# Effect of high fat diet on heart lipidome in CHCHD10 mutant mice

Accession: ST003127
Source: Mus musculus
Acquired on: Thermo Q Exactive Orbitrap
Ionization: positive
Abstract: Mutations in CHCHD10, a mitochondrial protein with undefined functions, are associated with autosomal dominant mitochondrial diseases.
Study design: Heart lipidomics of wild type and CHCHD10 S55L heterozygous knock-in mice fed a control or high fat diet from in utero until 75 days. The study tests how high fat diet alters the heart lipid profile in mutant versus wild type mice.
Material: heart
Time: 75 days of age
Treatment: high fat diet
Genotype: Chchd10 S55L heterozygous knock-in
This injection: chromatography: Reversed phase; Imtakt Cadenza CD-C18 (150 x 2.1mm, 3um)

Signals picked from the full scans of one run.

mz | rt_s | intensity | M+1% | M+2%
583.567 | 1364 | 7.5e5 | - | -
1042.817 | 1364 | 6.9e5 | 52 | -
1010.813 | 1364 | 6.4e5 | 59 | -
423.346 | 1364 | 4.2e5 | - | -
586.539 | 1364 | 3.9e5 | - | -
812.732 | 1364 | 3.6e5 | - | -
798.680 | 1364 | 3.0e5 | - | -
939.783 | 1364 | 3.0e5 | - | -
629.586 | 1364 | 2.9e5 | - | -
674.522 | 1364 | 2.5e5 | - | -
748.790 | 1364 | 2.3e5 | - | -
651.534 | 1366 | 2.4e6 | 56 | -
670.597 | 1366 | 2.3e6 | 45 | -
912.764 | 1366 | 1.7e6 | 66 | -
608.633 | 1366 | 8.4e5 | 44 | -
782.684 | 1366 | 7.3e5 | - | -
806.570 | 1366 | 7.3e5 | - | -
761.587 | 1366 | 6.4e5 | - | -
614.623 | 1366 | 6.3e5 | - | -
943.814 | 1366 | 4.5e5 | - | -
661.611 | 1366 | 3.8e5 | - | -
958.804 | 1366 | 3.2e5 | - | -
310.310 | 1366 | 2.9e5 | - | -
930.725 | 1366 | 2.6e5 | - | -
676.538 | 1366 | 2.5e5 | - | -
523.473 | 1366 | 2.3e5 | - | -
855.743 | 1367 | 3.6e6 | 53 | -
838.748 | 1367 | 1.9e6 | - | -
1032.821 | 1367 | 1.1e6 | 63 | -
837.735 | 1367 | 9.7e5 | - | -
749.647 | 1367 | 7.5e5 | - | -
830.731 | 1367 | 7.0e5 | - | -
822.717 | 1367 | 5.9e5 | 69 | -
613.518 | 1367 | 3.4e5 | - | -
923.768 | 1367 | 3.4e5 | 73 | -
397.331 | 1367 | 3.3e5 | - | -
932.789 | 1368 | 2.2e6 | 67 | -
878.780 | 1368 | 7.1e5 | - | -
1128.315 | 1368 | 7.0e5 | - | -
904.797 | 1368 | 6.0e5 | - | -
